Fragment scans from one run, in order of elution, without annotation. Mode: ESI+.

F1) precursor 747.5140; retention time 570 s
s above 33% of base peak: [327.2246 419.2512 701.5059]
m 8-33%: [437.2575 420.2540 702.5059 328.2268]
w below 8%: [438.2648 421.2612 703.5170]

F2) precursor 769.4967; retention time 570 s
s above 33% of base peak: [327.2253 419.2497 701.5052]
m 8-33%: [420.2586 328.2227 702.5030 437.2576 769.4960]
w below 8%: [438.2645 703.5172]

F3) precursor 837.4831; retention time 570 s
s above 33% of base peak: [327.2242 419.2500 701.5108]
m 8-33%: [702.5124 769.4995 328.2292 420.2574 437.2635 770.5084 703.4809]

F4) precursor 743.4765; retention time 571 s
s above 33% of base peak: [327.2250 419.2497 701.5037]
m 8-33%: [437.2598 301.2029]
w below 8%: [328.2318 420.2586 675.4869 200.9539 702.5120]

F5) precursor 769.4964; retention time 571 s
s above 33% of base peak: [327.2249 419.2507 701.5131]
m 8-33%: [420.2481 328.2281 437.2613 702.5103 347.2024 769.4943]
w below 8%: [226.9530]

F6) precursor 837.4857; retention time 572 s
s above 33% of base peak: [327.2263 419.2516 701.5077]
m 8-33%: [328.2301 702.5120 420.2552 437.2632 769.5019 226.9498 347.1926]

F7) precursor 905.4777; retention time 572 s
s above 33% of base peak: [701.5074 327.2249 419.2532 769.4984 770.4867 226.9520]
m 8-33%: [702.5015 837.4777 702.4689 437.2653]

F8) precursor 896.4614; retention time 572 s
s above 33% of base peak: [828.4790 829.4770]
m 8-33%: [526.2440 830.4946 184.0715 226.9495 327.2263 419.2516 701.5328 760.4606]

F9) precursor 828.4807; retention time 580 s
s above 33% of base peak: [226.9527 420.8800 526.2402 216.9215 690.5118 352.8998 430.9102]
m 8-33%: [689.5082 158.9707 354.8881]

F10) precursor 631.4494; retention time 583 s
s above 33% of base peak: [563.4653 564.4674]
m 8-33%: [226.9545 158.9680]
w below 8%: [629.4936 563.2254 565.4678 428.3151 351.2365 563.3065]

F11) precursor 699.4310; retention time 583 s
s above 33% of base peak: [563.4606]
m 8-33%: [564.4617 226.9560 158.9684]
w below 8%: [565.4720 200.9587 565.4344 697.5455 162.0520 294.9388]

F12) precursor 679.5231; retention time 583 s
s above 33% of base peak: [679.5272]
m 8-33%: [200.9517]
w below 8%: [135.0118 270.9724 158.9702 563.4712 323.1937 677.4865 240.9049 216.9244]

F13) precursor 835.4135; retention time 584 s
s above 33% of base peak: [226.9524 158.9668]
m 8-33%: [327.2240]
w below 8%: [362.9143 227.9542 430.8826 294.9460 158.9318 419.2435 770.4749]

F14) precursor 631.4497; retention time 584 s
s above 33% of base peak: [563.4622 564.4677]
m 8-33%: [226.9515 158.9690]
w below 8%: [565.4674 301.2122 629.5069 564.3820 166.1002 629.4694]

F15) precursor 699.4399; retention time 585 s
s above 33% of base peak: [563.4585 226.9535]
m 8-33%: [564.4688 158.9725 158.9480 565.4831 129.9903]
w below 8%: [563.3709 200.9556 199.1681]

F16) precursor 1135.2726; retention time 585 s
s above 33% of base peak: [1135.2778 1133.2738 226.9522]
m 8-33%: [362.9221 430.9254 356.0707 226.9179 294.9198]
w below 8%: [240.0935 300.0496]

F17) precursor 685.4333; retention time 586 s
s above 33% of base peak: [685.4348]
w below 8%: [615.4940]

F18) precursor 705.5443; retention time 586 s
s above 33% of base peak: [705.5441]
m 8-33%: [226.9556]
w below 8%: [607.3694 495.2689 551.3160 158.9648 663.4271 639.5044 457.9519 551.2516]

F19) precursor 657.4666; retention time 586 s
s above 33% of base peak: [589.4799 590.4808]
m 8-33%: [589.4101]
w below 8%: [226.9537 589.3018 301.2165 521.2505 218.9220 655.5314 216.9292]

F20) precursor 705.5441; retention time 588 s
s above 33% of base peak: [705.5451 226.9512 495.2645 551.3242]
m 8-33%: [607.3875 158.9679 663.4496 551.2737 552.3267]
w below 8%: [664.4443]

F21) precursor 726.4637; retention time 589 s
s above 33% of base peak: [685.4339 686.4378]
m 8-33%: [687.4397]
w below 8%: [726.4612]

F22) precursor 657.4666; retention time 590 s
s above 33% of base peak: [589.4824]
m 8-33%: [590.4863 591.4726 589.3515]
w below 8%: [377.2532 176.0715 158.9581 257.2145 307.2103 200.9550]

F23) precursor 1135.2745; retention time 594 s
s above 33% of base peak: [1133.2686 1135.2781]
m 8-33%: [226.9544 430.9102 362.9315 240.0995 359.0235 225.0475 1133.0989 431.0782]

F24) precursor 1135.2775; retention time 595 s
s above 33% of base peak: [1135.2775 1133.2689 226.9503]
m 8-33%: [355.0719 357.0719 225.0465 430.0847 362.9192 241.0966 1133.0988]

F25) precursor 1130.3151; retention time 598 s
s above 33% of base peak: [355.0681 239.1007 299.0634 429.0880 226.9535 356.0677 167.0602 225.0429]
m 8-33%: [359.0191 431.0858]

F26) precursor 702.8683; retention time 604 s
s above 33% of base peak: [226.9529]
m 8-33%: [158.9654 362.9330]
w below 8%: [294.9383 227.9564 430.9217 577.4875 403.1997 274.1857 175.9585]

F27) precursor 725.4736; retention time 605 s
s above 33% of base peak: [685.4338 686.4474 299.2014]
m 8-33%: [658.5677 657.4905 226.9489 403.2606 658.4732 216.9295 659.5865]

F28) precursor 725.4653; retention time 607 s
s above 33% of base peak: [685.4390 658.5694 686.4268]
m 8-33%: [299.1935 659.5839 685.3525 226.9577 403.2379 200.9539 300.1967]

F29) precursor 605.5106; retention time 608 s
s above 33% of base peak: [605.5099 200.9527]
m 8-33%: [336.9173]
w below 8%: [167.0604 163.0575]

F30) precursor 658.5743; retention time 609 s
s above 33% of base peak: [591.4946]
m 8-33%: [592.4935 658.5694 216.9124 593.4837 299.1936]
w below 8%: [301.2064 404.2535 592.3931 200.9527]

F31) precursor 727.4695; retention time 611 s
s above 33% of base peak: [591.4910 592.4974]
m 8-33%: [685.4301]
w below 8%: [593.5108 158.9699 686.4418 658.5770 591.3314 592.3694 727.4760]

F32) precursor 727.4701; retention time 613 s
s above 33% of base peak: [591.4933]
m 8-33%: [592.4951 685.4351 686.4414]
w below 8%: [593.5056 658.5793 158.9692 591.3716 593.4596 591.2968]

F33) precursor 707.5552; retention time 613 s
s above 33% of base peak: [707.5627]
m 8-33%: [643.5242]
w below 8%: [705.5417 200.9612 437.1523 135.0041 293.1377 134.0188 327.2186 289.0063]

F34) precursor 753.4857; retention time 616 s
s above 33% of base peak: [617.5049 618.5123]
m 8-33%: [619.5082 617.3879]
w below 8%: [618.4289 619.4698 619.4109 226.9376 216.9240 325.1968]

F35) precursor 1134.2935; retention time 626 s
s above 33% of base peak: [226.9535 239.0982 355.0514 240.1028 359.0248 167.0576 355.0763]
m 8-33%: [301.0591 225.0425 429.0901]

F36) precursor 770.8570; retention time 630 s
s above 33% of base peak: [226.9539]
m 8-33%: [362.9235 158.9598]
w below 8%: [294.9292 430.9042 226.8810 631.4998 227.9573 162.0562 228.9511]

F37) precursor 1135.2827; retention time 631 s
s above 33% of base peak: [1135.2843 1133.2723 226.9545]
m 8-33%: [355.0811 430.9196 301.0611 299.0560 239.1108 167.0605 281.0540]

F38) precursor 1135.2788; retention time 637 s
s above 33% of base peak: [1135.2891 1133.2690]
m 8-33%: [226.9520 239.0924 430.9124 420.8888 431.0439 355.0722 362.9177 240.1015]

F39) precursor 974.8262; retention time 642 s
s above 33% of base peak: [226.9544 362.9180]
m 8-33%: [430.9074 294.9268 498.9080 200.9568 158.9645 634.8724]
w below 8%: [158.9507 566.8729]

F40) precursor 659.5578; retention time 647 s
s above 33% of base peak: [659.5616]
w below 8%: [216.9294 591.4981 301.2115 591.4479 403.2374 302.1954 657.5351 592.5272]

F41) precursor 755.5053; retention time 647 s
s above 33% of base peak: [619.5333 620.5277 327.2260]
m 8-33%: [621.5260 619.4462 403.2444 158.9658]
w below 8%: [685.5183 686.5083 619.3835]

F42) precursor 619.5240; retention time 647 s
s above 33% of base peak: [619.5257 540.0105 455.9908]
m 8-33%: [477.9843 226.9509 558.0173 438.2680 415.9565 333.9552 617.5055]

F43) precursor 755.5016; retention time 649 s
s above 33% of base peak: [619.5266 620.5261]
m 8-33%: [327.2244 621.5154 158.9657 686.6063]
w below 8%: [687.6176 685.5186 403.2576 686.5134]

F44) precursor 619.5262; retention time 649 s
s above 33% of base peak: [619.5240 540.0059 539.9591 558.0078]
m 8-33%: [477.9785 292.9363 475.9571 260.9081 97.1049 539.9076]

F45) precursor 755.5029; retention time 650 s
s above 33% of base peak: [619.5256]
m 8-33%: [620.5257 686.6010 619.4212]
w below 8%: [621.5522 687.6091 403.2558 621.5165 619.3375 711.3715]

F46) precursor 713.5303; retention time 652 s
s above 33% of base peak: [645.5386 646.5447]
m 8-33%: [647.5618 645.3896 645.4369 646.4569 643.5480]
w below 8%: [647.4749 200.9556 483.1901]

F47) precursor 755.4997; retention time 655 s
s above 33% of base peak: [619.5285 686.6048 620.5276]
m 8-33%: [687.5995 621.5469 158.9661 510.2553 226.9574 620.4218 403.2569]

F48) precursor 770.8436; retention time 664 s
s above 33% of base peak: [226.9514]
m 8-33%: [158.9635 294.9432 362.9189 227.9592 430.9034]
w below 8%: [645.5361 633.5300 498.9132 295.1123]

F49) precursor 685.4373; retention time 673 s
s above 33% of base peak: [685.4274]
m 8-33%: [619.5165 226.9529]
w below 8%: [620.5349 620.4895 208.9555 619.4161 505.2575 437.2550 411.1508]

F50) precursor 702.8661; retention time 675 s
s above 33% of base peak: [226.9539]
m 8-33%: [158.9675 294.9325]
w below 8%: [227.9534 362.9333 430.9174 633.5538 227.9298 633.5208 226.8423]

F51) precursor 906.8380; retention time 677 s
s above 33% of base peak: [226.9537 362.9252]
m 8-33%: [294.9439 430.9038 239.0964 355.0633]
w below 8%: [299.0583 359.0366 158.9594 167.0583]

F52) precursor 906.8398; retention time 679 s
s above 33% of base peak: [226.9532 362.9263]
m 8-33%: [294.9373 430.9129 158.9677 227.9584 299.0679 903.5538]
w below 8%: [320.9603 355.0690]

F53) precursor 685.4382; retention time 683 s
s above 33% of base peak: [685.4399]
m 8-33%: [226.9468]
w below 8%: [158.9595 619.5441 95.0970 276.9424 505.2543 107.9755]

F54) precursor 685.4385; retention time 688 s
s above 33% of base peak: [685.4445]
m 8-33%: [619.5228]
w below 8%: [369.9510 453.2672 619.4405 620.3565 343.2170]

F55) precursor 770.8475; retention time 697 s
s above 33% of base peak: [226.9522]
m 8-33%: [158.9702 699.5820 700.5800 362.9242]
w below 8%: [294.9417 226.9027 430.9028 227.9511 327.2229]

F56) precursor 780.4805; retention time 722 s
s above 33% of base peak: [780.4852 526.2577]
m 8-33%: [527.2638 226.9568 527.2341 714.6381 158.9683 505.2525 270.9749]
w below 8%: [372.9720]

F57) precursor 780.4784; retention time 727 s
s above 33% of base peak: [780.4808 526.2575]
m 8-33%: [527.2511 226.9505]
w below 8%: [200.9539 528.2548 216.9196 526.0581 243.9446 158.9735]

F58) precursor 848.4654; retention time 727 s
s above 33% of base peak: [780.4893 226.9535]
m 8-33%: [781.4901 526.2515 780.3778 158.9669 782.4436 780.3345 527.2626 782.4982]

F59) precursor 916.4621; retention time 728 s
s above 33% of base peak: [780.4745]
m 8-33%: [781.4905 226.9539 526.2606 782.4866 243.9427 352.8979 780.3771 336.9159 437.8806]

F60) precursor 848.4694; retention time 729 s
s above 33% of base peak: [780.4830 781.4800 526.2559 226.9541]
m 8-33%: [782.4963 216.9260 526.2068 780.3417 527.2586 158.9671]

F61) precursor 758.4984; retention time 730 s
s above 33% of base peak: [486.2617 148.0074 226.9540 633.4855 487.2740]
m 8-33%: [758.4968 504.2655 216.9247 634.4918 184.0748]

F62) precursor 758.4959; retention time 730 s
s above 33% of base peak: [486.2605 148.0069 226.9514]
m 8-33%: [633.4788 184.0738 487.2632 504.2766 200.9545 634.4801 504.2512]

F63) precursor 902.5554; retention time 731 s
s above 33% of base peak: [226.9534]
m 8-33%: [902.5549 362.9224 158.9651 430.9110 498.8788]
w below 8%: [294.9454 510.2651 243.9414 526.2575]

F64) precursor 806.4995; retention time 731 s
s above 33% of base peak: [806.4935 526.2563 226.9531 804.4772 527.2592]
m 8-33%: [486.2646 158.9679 200.9541 148.0006 362.9224]

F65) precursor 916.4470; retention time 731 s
s above 33% of base peak: [780.4852 226.9524 781.4874]
m 8-33%: [782.4851 526.2522 778.4622 362.9259 158.9640 781.4018 527.2667]

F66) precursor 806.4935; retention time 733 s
s above 33% of base peak: [226.9537]
m 8-33%: [806.5048 362.9265 430.9129 158.9660 526.2416 294.9450 200.9526 566.8977]
w below 8%: [227.9577]

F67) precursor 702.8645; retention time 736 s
s above 33% of base peak: [226.9537]
m 8-33%: [158.9669 362.9245]
w below 8%: [294.9423 430.9054 227.9565]

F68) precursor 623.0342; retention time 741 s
s above 33% of base peak: [623.0353 540.0062 477.9889]
m 8-33%: [558.0149 393.9749 475.9850 455.9890 541.0197 415.9737 413.9772]

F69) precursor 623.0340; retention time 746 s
s above 33% of base peak: [540.0042 623.0285 558.0181 477.9889]
m 8-33%: [393.9700 415.9695 475.9946 455.9838 541.0057 413.9777]

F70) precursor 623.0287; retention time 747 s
s above 33% of base peak: [540.0056 623.0291 477.9876 558.0142]
m 8-33%: [475.9939 455.9858 393.9727 413.9736 331.9498 415.9711]

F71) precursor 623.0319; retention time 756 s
s above 33% of base peak: [540.0056 623.0322 477.9907]
m 8-33%: [558.0158 475.9973 455.9855 393.9697 415.9693 413.9762 331.9545]

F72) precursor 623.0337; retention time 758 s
s above 33% of base peak: [540.0066 623.0336 477.9903 558.0154]
m 8-33%: [393.9682 475.9932 455.9868 413.9767 541.0115 415.9711]

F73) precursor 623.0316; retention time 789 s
s above 33% of base peak: [540.0060 623.0328 477.9894 558.0153]
m 8-33%: [475.9943 393.9696 455.9870 413.9788 415.9742 331.9541]

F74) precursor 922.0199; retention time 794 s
s above 33% of base peak: [922.0133]
w below 8%: [643.9966 789.9995 622.0273 341.9264]

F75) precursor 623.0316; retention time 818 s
s above 33% of base peak: [540.0071 623.0337 477.9892 558.0161]
m 8-33%: [475.9936 455.9865 393.9682 415.9713 413.9776 541.0092]

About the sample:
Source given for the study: animalia
MS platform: maXis
Preparation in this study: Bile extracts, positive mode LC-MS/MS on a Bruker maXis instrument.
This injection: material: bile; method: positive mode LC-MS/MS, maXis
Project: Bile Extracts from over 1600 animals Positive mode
